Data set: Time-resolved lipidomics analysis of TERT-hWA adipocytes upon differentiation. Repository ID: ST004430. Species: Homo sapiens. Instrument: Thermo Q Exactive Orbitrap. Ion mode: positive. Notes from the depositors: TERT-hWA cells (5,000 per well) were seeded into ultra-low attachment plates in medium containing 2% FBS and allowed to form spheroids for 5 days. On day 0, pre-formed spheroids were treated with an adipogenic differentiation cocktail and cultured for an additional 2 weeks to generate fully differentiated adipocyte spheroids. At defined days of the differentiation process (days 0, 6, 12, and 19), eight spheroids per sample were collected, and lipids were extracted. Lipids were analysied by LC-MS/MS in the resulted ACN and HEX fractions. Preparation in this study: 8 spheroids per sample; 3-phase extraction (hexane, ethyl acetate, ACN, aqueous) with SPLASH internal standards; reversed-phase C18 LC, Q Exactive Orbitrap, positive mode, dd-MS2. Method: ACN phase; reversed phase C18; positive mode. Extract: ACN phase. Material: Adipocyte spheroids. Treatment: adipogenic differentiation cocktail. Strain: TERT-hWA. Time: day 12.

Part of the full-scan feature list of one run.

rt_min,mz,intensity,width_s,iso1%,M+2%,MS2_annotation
9.86,760.6284,2.5e6,24,48,10,
9.86,725.5574,1.1e6,24,41,11,
9.86,737.6405,8.3e5,22,-,-,
9.86,722.5123,4.5e5,13,34,13,C41H73NO7P+
9.86,728.5209,4.5e5,27,46,-,
9.91,732.5542,1.3e8,24,45,11,
9.91,706.5386,4.5e6,24,44,12,PC 30:0; C38H76NO8P [M+H]+
9.91,782.5691,3.1e6,22,47,-,
9.91,808.5847,1.3e6,27,56,-,
9.91,755.0372,1.1e6,22,20,-,
9.91,743.5447,6.7e5,19,81,-,
9.91,757.5827,4.0e5,16,85,-,
9.91,739.5964,2.5e5,24,40,-,
9.91,768.0439,2.5e5,24,43,-,
9.91,839.5115,1.9e5,24,53,-,
9.95,754.5353,1.5e7,24,42,11,
9.95,822.5229,3.2e6,24,47,13,
9.95,732.6220,8.4e5,24,40,-,
9.95,732.6085,6.1e5,24,44,-,
9.95,890.5095,4.5e5,24,55,16,
9.95,804.5515,3.5e5,27,55,-,
9.95,812.4937,3.4e5,24,54,38,
9.95,732.4669,3.3e5,24,42,-,
9.95,958.4992,2.0e5,22,62,-,
9.95,740.0441,2.0e5,22,75,-,
9.95,788.5238,1.8e5,24,75,-,
10.00,716.5232,3.1e6,14,44,12,PE 34:2; C39H74NO8P [M+H]+
10.00,770.5089,8.1e5,24,45,18,
10.00,738.5036,4.0e5,14,43,-,
10.09,690.5074,1.5e7,16,41,10,
10.09,740.5220,2.8e6,14,51,12,C41H75NO8P+
10.09,712.4894,2.0e6,14,39,8,
10.09,766.5381,9.9e5,16,63,20,C43H77NO8P+
10.09,734.4723,6.2e5,14,47,-,
10.09,762.5017,3.6e5,14,40,-,
10.09,802.4581,3.1e5,16,32,-,
10.13,784.5841,1.1e6,73,-,-,
10.13,906.6057,2.1e5,11,-,-,
10.18,998.2891,2.8e5,11,80,74,
10.36,509.5045,5.3e5,19,36,-,C32H65N2O2+
10.36,554.5621,2.4e5,16,38,-,
10.36,531.4866,2.3e5,16,32,-,
10.36,748.5277,1.8e5,16,45,-,
10.45,765.0646,3.3e5,19,82,-,
10.49,843.5824,3.5e6,22,45,12,
10.49,776.0964,1.5e6,16,15,-,
10.49,753.6846,1.0e6,24,41,11,
10.49,791.5671,8.3e5,24,37,14,
10.49,764.6029,8.3e5,16,79,-,
10.49,785.5881,5.7e5,46,-,-,
10.49,753.6707,5.3e5,27,46,11,
10.49,742.5752,4.4e5,35,45,-,
10.49,753.7050,3.3e5,24,-,-,
10.49,751.6003,3.1e5,24,-,-,
10.49,979.5577,3.1e5,22,49,-,
10.49,860.5705,2.1e5,22,46,-,
10.49,775.0935,2.0e5,16,-,-,
10.49,736.6067,1.8e5,16,39,-,
10.54,753.6138,1.4e8,24,44,11,
10.54,775.5945,1.6e7,22,45,11,
10.54,752.6079,8.6e6,24,-,-,
10.54,774.5878,9.9e5,22,-,-,
10.54,911.5700,5.0e5,24,47,15,
10.54,833.5523,4.2e5,22,42,37,
10.54,772.5842,3.2e5,30,53,-,C43H82NO8P [M+H]+
10.54,842.5772,1.8e5,22,-,-,
10.58,746.5700,8.8e5,30,50,13,
10.63,716.5591,1.3e6,30,43,-,PC O-32:2; C40H78NO7P [M+H]+
10.63,720.5542,2.0e5,43,57,-,
10.68,700.5280,2.1e6,16,41,12,C39H75NO7P+
10.68,711.5670,1.8e6,16,43,10,
10.68,750.5445,6.4e5,11,51,-,C43H77NO7P+
10.68,722.5093,3.1e5,14,-,-,C39H74NNaO7P+
10.72,587.4647,4.1e5,11,-,-,
10.72,790.5594,3.7e5,22,-,-,
10.72,582.5096,2.5e5,14,-,-,
10.77,724.5289,1.5e6,16,43,-,C41H75NO7P+
10.77,452.3226,4.5e5,1900,-,-,
10.77,746.5108,1.8e5,19,49,-,
10.81,708.5118,3.5e7,16,48,12,
10.81,663.4544,3.4e7,14,47,11,Tris(2;4-di-tert-butylphenyl)phosphate; C42H63O4P [M+H]+
10.81,680.4808,3.3e7,14,46,11,
10.81,685.4358,1.6e7,16,45,11,
10.81,764.5738,6.7e6,14,52,15,
10.81,674.5125,5.8e6,16,40,8,
10.81,750.5604,2.5e6,11,57,17,
10.81,736.5431,1.8e6,14,50,14,
10.81,778.5898,4.3e5,11,61,-,
10.81,718.4760,3.0e5,16,39,-,
10.86,701.4100,3.4e6,16,48,14,
10.86,694.4962,1.3e6,16,50,67,
10.86,723.5094,1.2e6,14,-,-,
10.86,726.4627,1.1e6,14,46,13,
10.86,744.5908,5.2e5,32,42,9,
10.86,722.5284,4.0e5,13,-,-,
10.86,784.5297,2.7e5,13,52,-,
10.86,796.5643,2.5e5,13,65,-,
10.86,1075.7137,2.0e5,16,96,-,
10.90,610.1849,1.0e7,13,56,39,
10.90,810.6014,4.8e5,30,55,-,PC 38:4; C46H84NO8P [M+H]+
10.99,718.5751,1.1e6,32,44,10,PC O-32:1; C40H80NO7P [M+H]+
11.04,768.5539,3.4e5,16,44,-,
11.17,1072.3094,1.8e5,11,98,88,
11.22,786.6012,5.7e6,29,49,14,C44H85NO8P+
11.22,550.2185,2.2e5,16,52,-,
11.26,808.5834,4.7e5,32,53,-,
11.26,537.3956,3.7e5,16,35,-,
11.26,731.4687,3.2e5,13,53,-,
11.26,532.4403,2.0e5,16,-,-,
11.35,760.5861,2.8e7,29,46,12,C42H82NO8P [M+H]+
11.35,744.5552,8.6e5,19,43,-,
11.39,782.5676,2.6e6,27,47,-,C42H82NNaO8P+
11.39,850.5552,5.7e5,27,47,13,
11.39,760.5145,2.1e5,27,41,-,
11.44,740.5219,5.6e5,19,48,-,
11.44,836.6169,1.8e5,29,58,-,
11.48,718.5397,3.7e6,16,44,11,
11.48,734.5705,2.9e6,32,43,11,
11.48,756.5528,2.6e5,29,48,-,
11.48,762.5025,2.4e5,16,49,-,
11.48,731.6075,2.1e5,29,48,-,
11.48,688.5280,2.0e5,19,36,-,
11.53,768.5546,1.1e6,16,51,14,
11.70,752.5607,2.9e5,19,44,-,
11.84,726.5447,3.0e5,16,47,-,
11.93,537.5364,1.3e7,16,38,7,
11.93,559.5182,6.8e6,16,38,7,
11.93,582.5942,5.1e6,16,41,8,
11.93,638.6569,7.7e5,16,43,11,
11.93,575.4922,5.7e5,16,38,8,
11.93,624.6413,2.6e5,19,47,-,
11.93,568.5787,1.9e5,16,36,-,
11.93,610.6256,1.8e5,16,42,-,
12.01,684.2041,1.7e7,13,66,51,
12.01,712.2350,1.9e5,13,-,-,
12.06,728.5600,5.5e5,19,51,-,C41H79NO7P+
12.06,812.6168,2.0e5,80,48,-,
12.19,589.4816,3.9e5,13,36,-,
12.19,752.5604,3.9e5,16,40,-,C43H79NO7P+
12.24,702.5446,1.9e6,19,45,10,C39H76NO7P [M+H]+
12.24,744.5915,5.4e5,40,48,-,
12.24,724.5267,3.3e5,19,44,-,C39H76NO7P [M+Na]+
12.28,679.4324,1.9e5,11,45,-,
12.33,744.1715,4.3e5,19,68,52,
12.51,746.6068,4.1e5,46,49,12,
12.60,624.2375,3.7e6,16,63,41,
12.68,814.6335,1.9e5,46,50,27,
12.77,811.6702,3.2e5,43,47,-,C47H92N2O6P+
12.91,746.5704,3.2e5,19,49,-,
13.00,788.6176,1.4e6,37,50,14,PC 36:1; C44H86NO8P [M+H]+
13.13,548.5050,1.6e7,16,40,8,C35H66NO3+
13.13,569.4341,6.1e6,22,39,9,
13.13,576.5360,4.9e6,19,41,8,
13.13,553.4602,2.0e6,22,39,8,
13.13,475.4156,5.6e5,16,29,-,
13.13,562.5207,2.7e5,16,43,-,
13.13,531.4783,2.3e5,16,40,-,
13.26,758.2229,8.3e6,16,74,59,
13.49,565.5677,6.3e6,16,40,8,C36H73N2O2+
13.49,587.5494,3.8e6,16,40,7,
13.49,610.6255,2.1e6,16,41,11,
13.49,666.6882,3.7e5,16,46,-,
13.49,603.5233,3.3e5,16,39,-,
13.49,643.5281,2.7e5,16,43,-,
13.49,638.5728,2.2e5,16,37,-,
13.62,818.1899,2.1e5,22,74,59,
13.62,617.5126,2.1e5,16,45,-,
13.67,730.5753,2.9e5,19,42,-,
13.85,698.2561,7.0e6,13,68,51,
13.85,726.2872,2.0e5,13,60,-,
14.16,654.5681,2.1e5,13,36,-,
14.20,813.6858,9.7e5,48,55,15,SM 42:2;O2; C47H93N2O6P [M+H]+
14.38,832.2417,2.5e6,14,78,63,
14.43,647.4597,4.0e6,13,46,11,
14.43,430.2443,1.9e5,951,-,-,
14.70,787.6700,2.6e5,43,46,-,
15.01,772.2750,2.8e6,16,75,57,
15.05,593.5990,1.1e6,21,42,9,
15.05,615.5809,7.0e5,21,40,10,
15.05,638.6570,3.3e5,24,46,-,
15.36,906.2605,5.8e5,16,89,78,
16.04,846.2938,5.5e5,16,77,62,
16.13,815.7015,3.0e5,62,58,18,SM 42:1;O2; C47H95N2O6P [M+H]+
16.30,980.2801,2.0e5,13,85,97,
19.55,820.7397,2.4e5,16,50,-,
19.55,359.2409,1.9e5,810,-,-,
19.55,825.6954,1.8e5,16,63,-,
19.87,351.0997,2.9e5,911,-,-,
20.00,770.8519,2.2e5,855,-,-,
20.09,556.8608,4.2e5,959,-,-,
20.18,498.9021,9.8e5,954,-,-,
20.31,566.8896,6.4e5,911,11,-,
20.49,317.1153,2.0e5,924,-,-,
20.58,905.7571,2.0e5,19,62,-,
20.62,853.7264,2.1e5,19,52,-,
20.62,848.7705,1.9e5,32,60,-,
20.71,702.8645,3.1e5,882,-,-,
20.75,879.7422,2.9e5,19,64,-,
20.75,692.8358,2.8e5,908,-,-,
20.75,874.7867,2.6e5,19,70,-,
20.80,760.8231,2.0e5,895,-,-,
20.84,634.8771,4.4e5,906,-,-,
21.50,902.8181,2.5e5,21,74,-,TG 54:3; C57H104O6 [M+NH4]+
21.50,907.7737,2.3e5,24,63,20,
21.68,876.8023,2.9e5,19,60,21,TG 52:2; C55H102O6 [M+NH4]+
21.68,881.7578,2.6e5,19,71,-,
22.56,430.9145,1.4e6,962,-,-,
22.56,624.8483,3.4e5,916,15,-,
22.65,515.8925,1.9e5,919,-,-,
23.36,490.8701,2.0e5,930,-,-,
26.14,314.2693,1.9e5,1019,-,-,
26.36,354.2855,4.1e5,925,-,-,
26.89,251.0471,4.3e5,853,-,-,
26.97,319.2247,1.9e5,971,-,-,
27.02,371.3160,7.7e5,808,-,-,C22H43O4+
27.02,313.1929,5.5e5,808,-,-,
27.11,277.1286,5.6e5,858,-,-,C12H21O7+
27.11,545.3400,3.7e5,669,-,-,
27.11,363.1720,1.9e5,738,-,-,
27.19,548.5047,3.5e6,558,39,9,C35H66NO3+
27.19,267.1723,3.8e5,1140,-,-,
27.19,399.2297,3.0e5,864,-,-,
27.24,271.1461,4.2e5,696,-,-,
27.28,331.0024,9.1e5,840,-,-,
27.28,492.4056,5.3e5,561,-,-,C30H54NO4+
27.28,764.5751,1.9e5,479,-,-,
27.33,314.1471,7.0e5,850,-,-,
27.37,289.2740,2.6e5,949,18,-,
27.41,419.3161,5.7e5,712,30,-,C26H43O4+
27.41,556.4429,2.4e5,1126,-,-,
27.46,391.2847,8.8e6,802,27,3,
27.46,255.1595,3.1e5,683,-,-,
27.50,363.2531,2.0e5,656,-,-,
27.50,265.2166,1.9e5,717,-,-,
27.59,279.1594,7.5e6,840,-,-,C16H23O4+
27.59,329.0054,2.8e6,858,-,-,
27.59,286.9585,1.4e6,556,-,-,
27.59,327.0784,1.2e6,834,-,-,
27.59,251.0005,2.3e5,706,-,-,
27.72,251.1857,6.8e5,1199,-,-,C12H27O5+
27.72,328.0817,2.7e5,672,-,-,
27.72,262.9130,1.9e5,368,-,-,
27.76,313.1437,3.3e6,869,-,-,C19H20O4 [M+H]+
27.76,361.2225,4.0e5,706,-,-,Tributyl citrate; C18H32O7 [M+H]+
27.76,378.2491,3.8e5,754,-,-,
27.81,369.1254,7.0e5,770,-,-,C21H22O4P+
27.85,272.1860,2.4e5,784,-,-,
27.90,283.2635,4.8e5,1389,-,-,C18H35O2+
27.90,297.2425,3.2e5,960,-,-,
27.90,447.3473,2.4e5,688,-,-,
27.90,493.4091,1.9e5,487,-,-,
28.07,424.3639,3.8e5,1131,-,-,
28.07,478.3900,3.0e5,619,-,-,
28.16,331.2028,2.5e5,473,-,-,
28.20,284.9615,1.4e6,489,-,-,C6H12Cl3O4P [M+H]+
28.20,255.2322,2.0e5,941,-,-,
28.20,372.3197,1.9e5,693,-,-,
28.25,280.1628,1.3e6,826,10,-,
28.25,304.2486,7.5e5,685,-,-,
28.25,398.8880,1.9e5,415,-,-,
28.29,259.1908,5.2e5,885,-,-,
28.43,540.4478,2.3e5,944,-,-,
28.69,327.0084,2.8e6,885,-,-,
28.69,273.1850,3.4e5,784,-,-,
28.82,288.9556,4.9e5,489,-,-,
28.96,291.2533,2.4e5,965,-,-,
29.09,267.1958,3.0e5,965,-,-,
29.31,328.0118,3.0e5,736,-,-,
29.40,294.1551,2.2e5,834,-,-,
29.48,275.2585,2.8e5,989,19,-,
29.57,308.2799,3.4e5,1314,-,-,
30.10,269.1363,2.2e5,936,-,-,
30.19,553.4600,7.8e5,492,-,-,
30.37,330.0089,3.0e5,741,-,-,
30.41,342.8691,2.1e5,1180,-,-,
30.45,425.2153,1.9e5,1153,-,-,
30.50,330.2196,2.7e5,1308,-,-,
30.50,318.1914,2.2e5,880,-,-,
30.63,287.2220,4.6e5,643,-,-,
30.76,614.4847,2.3e5,1108,-,-,
30.99,554.4633,3.1e5,484,-,-,
31.07,350.9874,2.1e5,888,-,-,
31.56,478.8446,2.1e5,1257,-,-,
31.74,271.1155,2.0e5,696,-,-,
31.78,336.1290,2.7e5,1072,-,-,
31.91,309.2040,2.5e5,834,-,-,
31.91,415.2730,1.8e5,1022,-,-,
31.96,302.1448,4.3e5,1030,-,-,
32.00,335.1256,1.2e6,1142,-,-,
32.00,512.4166,2.9e5,1150,-,-,C26H58NO8+
32.00,311.1469,2.0e5,928,-,-,
32.04,414.2703,1.2e6,1295,-,-,
32.04,327.1418,2.0e5,712,-,-,
32.09,264.2537,2.3e5,952,-,-,
32.22,413.2668,4.4e6,1244,-,-,
32.31,393.2987,3.4e5,1303,31,-,
32.31,267.1207,1.9e5,805,-,-,
32.35,441.2983,3.4e5,1241,-,-,C26H42NaO4+
32.40,383.2046,7.0e5,1292,-,-,
32.40,348.9905,2.6e5,754,-,-,
32.44,284.9105,3.4e5,1172,-,-,
32.48,410.8568,2.7e5,1257,-,-,
32.48,354.8948,2.6e5,267,-,-,
32.53,301.1414,2.4e6,1057,-,-,
32.53,340.9291,5.3e5,407,15,-,
32.53,272.9417,3.9e5,428,-,-,
32.57,420.8855,9.6e5,215,7,32,
32.57,352.8979,9.0e5,281,-,-,
32.57,488.8732,8.1e5,170,-,-,
32.57,556.8607,6.6e5,127,-,-,
32.57,624.8481,5.7e5,64,11,31,
32.57,692.8355,4.6e5,45,19,35,
32.57,255.0590,4.4e5,1175,-,-,
32.57,408.9168,4.1e5,397,19,-,
32.57,760.8228,4.1e5,16,-,-,
32.57,476.9045,3.7e5,209,-,-,
32.57,326.3785,3.6e5,598,19,-,
32.57,379.9170,3.5e5,228,-,-,
32.57,447.9047,3.5e5,212,-,-,
32.57,828.8100,3.3e5,13,-,-,
32.57,515.8924,3.0e5,119,-,-,
32.57,311.9294,2.8e5,257,-,-,
32.57,544.8921,2.7e5,180,-,-,
32.57,490.8700,2.4e5,178,-,-,
32.57,558.8576,2.1e5,133,-,-,
32.57,583.8798,2.0e5,117,-,-,
32.57,612.8793,2.0e5,106,-,-,
32.57,651.8673,2.0e5,37,-,-,
32.62,362.9265,1.7e7,11,6,2,
32.62,430.9142,1.6e7,11,7,3,
32.62,498.9017,1.1e7,11,8,3,
32.62,566.8892,8.4e6,11,9,4,
32.62,294.9391,8.2e6,11,5,-,
32.62,634.8766,6.9e6,11,10,4,
32.62,702.8640,5.9e6,11,12,3,
32.62,770.8515,4.5e6,13,12,4,
32.62,838.8389,3.5e6,13,15,5,
32.62,906.8264,2.5e6,11,14,-,
32.62,974.8141,1.9e6,11,17,-,
32.62,736.8577,1.5e6,11,-,-,
32.62,1042.8017,1.4e6,11,-,-,
32.62,804.8452,1.3e6,11,-,-,
32.62,668.8705,1.2e6,8,-,-,
32.62,872.8326,1.1e6,11,-,-,
32.62,273.1676,7.8e5,183,12,-,
32.62,1178.7769,6.9e5,11,-,-,
32.62,1008.8078,5.6e5,11,-,-,
32.62,600.8830,5.0e5,8,-,-,
32.62,299.1105,4.9e5,987,-,-,
32.62,771.3530,3.7e5,11,-,-,
32.62,703.3655,3.5e5,8,-,-,
32.62,737.3597,3.3e5,11,-,-,
32.62,805.3470,3.2e5,11,-,-,
32.62,669.3719,3.1e5,8,-,-,
32.62,765.8372,2.8e5,11,-,-,
32.62,833.8247,2.8e5,8,47,-,
32.62,731.8434,2.7e5,8,48,-,
32.62,697.8501,2.3e5,11,-,-,
32.62,663.8558,2.3e5,11,-,-,
32.62,896.7972,2.3e5,16,-,-,
32.62,867.8177,2.1e5,8,-,-,
32.62,901.8118,2.0e5,8,-,-,
32.62,680.8671,1.9e5,16,-,-,
32.62,964.7840,1.8e5,13,-,-,
32.66,1110.7893,9.2e5,11,-,-,
32.66,940.8202,8.4e5,11,-,-,
32.66,446.8882,6.6e5,11,-,-,
32.66,378.9006,6.2e5,11,-,-,
32.66,368.8831,5.5e5,11,-,-,
32.66,300.8957,5.4e5,13,-,-,
32.66,436.8708,4.5e5,11,-,-,
32.66,514.8760,4.2e5,13,-,-,
32.66,1076.7957,4.1e5,11,-,-,
32.66,310.9130,4.0e5,11,-,-,
32.66,324.2172,3.9e5,16,-,-,
32.66,572.8466,3.4e5,24,-,-,
32.66,873.3346,3.4e5,11,-,-,
32.66,839.3409,3.3e5,11,159,-,
32.66,582.8634,3.2e5,13,-,-,
32.66,650.8509,3.1e5,13,-,-,
32.66,351.0997,2.9e5,29,21,-,
32.66,846.8264,2.4e5,11,52,-,
32.66,778.8392,2.4e5,11,-,-,
32.66,880.8205,2.3e5,11,-,-,
32.66,875.8105,2.3e5,11,-,-,
32.66,744.8451,2.2e5,11,-,-,
32.66,739.8360,2.2e5,11,-,-,
32.66,786.8255,2.2e5,11,-,-,
32.66,844.7944,2.1e5,16,-,-,
32.71,504.8590,3.7e5,27,-,-,
32.71,640.8342,2.4e5,24,-,-,
32.71,708.8211,2.3e5,22,-,-,
32.71,776.8076,1.9e5,19,-,-,
32.71,718.8385,1.9e5,16,-,-,
32.75,271.0332,1.9e5,30,-,-,
